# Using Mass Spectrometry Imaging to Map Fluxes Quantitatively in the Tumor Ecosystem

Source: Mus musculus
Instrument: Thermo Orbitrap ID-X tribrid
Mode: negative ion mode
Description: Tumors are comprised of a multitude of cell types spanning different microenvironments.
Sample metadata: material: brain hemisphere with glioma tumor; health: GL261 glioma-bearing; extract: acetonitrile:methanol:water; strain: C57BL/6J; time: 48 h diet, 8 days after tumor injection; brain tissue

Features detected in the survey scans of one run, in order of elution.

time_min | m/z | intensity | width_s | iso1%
8.13 | 93.009 | 1.9e3 | 17 | -
8.13 | 511.059 | 1.8e3 | 8 | -
8.13 | 304.935 | 1.7e3 | 12 | -
8.13 | 101.061 | 1.6e3 | 37 | -
8.13 | 326.917 | 1.5e3 | 8 | -
8.17 | 138.971 | 2.7e4 | 12 | -
8.17 | 262.953 | 2.4e4 | 12 | -
8.17 | 129.019 | 1.1e4 | 12 | -
8.17 | 96.977 | 7.7e3 | 10 | -
8.17 | 85.030 | 7.4e3 | 10 | -
8.17 | 92.022 | 7.2e3 | 44 | -
8.17 | 174.012 | 5.3e3 | 12 | -
8.17 | 189.004 | 4.6e3 | 12 | -
8.17 | 288.950 | 4.0e3 | 10 | -
8.17 | 121.041 | 4.0e3 | 27 | -
8.17 | 111.009 | 3.9e3 | 12 | -
8.17 | 75.009 | 3.9e3 | 14 | -
8.17 | 74.025 | 3.1e3 | 15 | -
8.17 | 210.972 | 3.0e3 | 10 | -
8.17 | 244.953 | 2.9e3 | 12 | -
8.17 | 130.033 | 2.4e3 | 8 | -
8.17 | 110.970 | 2.2e3 | 10 | -
8.17 | 173.966 | 1.8e3 | 8 | -
8.17 | 171.910 | 1.7e3 | 10 | -
8.17 | 155.002 | 1.6e3 | 14 | -
8.17 | 150.962 | 1.5e3 | 8 | -
8.17 | 443.017 | 1.4e3 | 8 | -
8.20 | 295.067 | 1.8e4 | 10 | -
8.20 | 79.957 | 1.4e4 | 12 | -
8.20 | 274.981 | 1.3e4 | 10 | -
8.20 | 305.069 | 1.2e4 | 8 | -
8.20 | 588.074 | 9.7e3 | 8 | -
8.20 | 205.035 | 7.5e3 | 10 | -
8.20 | 118.942 | 6.4e3 | 15 | -
8.20 | 157.123 | 5.6e3 | 81 | -
8.20 | 667.066 | 5.5e3 | 6 | -
8.20 | 105.936 | 4.4e3 | 15 | -
8.20 | 479.048 | 4.1e3 | 10 | -
8.20 | 98.956 | 4.0e3 | 14 | -
8.20 | 340.930 | 2.8e3 | 10 | -
8.20 | 249.062 | 2.7e3 | 10 | -
8.20 | 669.062 | 2.6e3 | 10 | -
8.20 | 186.965 | 2.4e3 | 14 | -
8.20 | 380.016 | 2.2e3 | 6 | -
8.20 | 382.932 | 1.9e3 | 6 | -
8.20 | 116.035 | 1.9e3 | 15 | -
8.20 | 95.952 | 1.6e3 | 19 | -
8.20 | 652.047 | 1.4e3 | 8 | -
8.20 | 109.041 | 1.4e3 | 39 | -
8.20 | 251.041 | 1.4e3 | 23 | -
8.23 | 270.925 | 7.2e3 | 8 | -
8.23 | 289.068 | 7.0e3 | 8 | -
8.23 | 174.937 | 5.7e3 | 12 | -
8.23 | 252.934 | 5.6e3 | 8 | -
8.23 | 360.950 | 4.1e3 | 12 | -
8.23 | 294.906 | 4.0e3 | 12 | -
8.23 | 271.058 | 3.6e3 | 6 | -
8.23 | 261.073 | 2.8e3 | 10 | -
8.23 | 256.906 | 2.7e3 | 12 | -
8.23 | 312.901 | 2.6e3 | 10 | -
8.23 | 330.911 | 2.4e3 | 10 | -
8.23 | 284.911 | 2.3e3 | 12 | -
8.23 | 394.883 | 2.0e3 | 10 | -
8.23 | 305.570 | 1.9e3 | 10 | -
8.26 | 94.990 | 7.6e3 | 8 | -
8.26 | 194.937 | 4.7e3 | 12 | -
8.26 | 252.915 | 3.9e3 | 8 | -
8.29 | 98.964 | 6.4e3 | 6 | -
8.29 | 158.950 | 6.1e3 | 8 | -
8.29 | 314.881 | 3.2e3 | 12 | -
8.29 | 154.966 | 2.4e3 | 21 | -
8.29 | 87.004 | 2.3e3 | 40 | -
8.29 | 470.868 | 1.8e3 | 8 | -
8.33 | 94.990 | 1.9e4 | 8 | -
8.33 | 79.957 | 6.5e3 | 8 | -
8.33 | 448.890 | 6.1e3 | 11 | -
8.33 | 97.959 | 5.7e3 | 10 | -
8.33 | 98.955 | 4.8e3 | 8 | -
8.33 | 156.940 | 3.0e3 | 10 | -
8.33 | 538.860 | 2.1e3 | 8 | -
8.33 | 256.948 | 1.9e3 | 23 | -
8.33 | 265.021 | 1.8e3 | 10 | -
8.36 | 138.935 | 1.0e4 | 15 | -
8.36 | 176.926 | 8.7e3 | 6 | -
8.36 | 702.852 | 5.1e3 | 31 | -
8.36 | 90.971 | 4.0e3 | 15 | -
8.36 | 372.890 | 3.4e3 | 25 | -
8.36 | 448.886 | 2.7e3 | 15 | -
8.36 | 75.009 | 2.5e3 | 17 | -
8.36 | 106.965 | 2.1e3 | 36 | -
8.36 | 175.011 | 1.3e3 | 8 | -
8.39 | 214.937 | 1.5e4 | 253 | 11
8.39 | 724.823 | 2.5e3 | 13 | -
8.42 | 350.914 | 2.9e4 | 40 | -
8.42 | 103.039 | 2.9e4 | 10 | -
8.42 | 342.939 | 2.7e4 | 10 | -
8.42 | 94.990 | 2.3e4 | 33 | -
8.42 | 86.974 | 1.1e4 | 8 | -
8.42 | 726.798 | 8.6e3 | 42 | -
8.42 | 360.951 | 3.3e3 | 8 | -
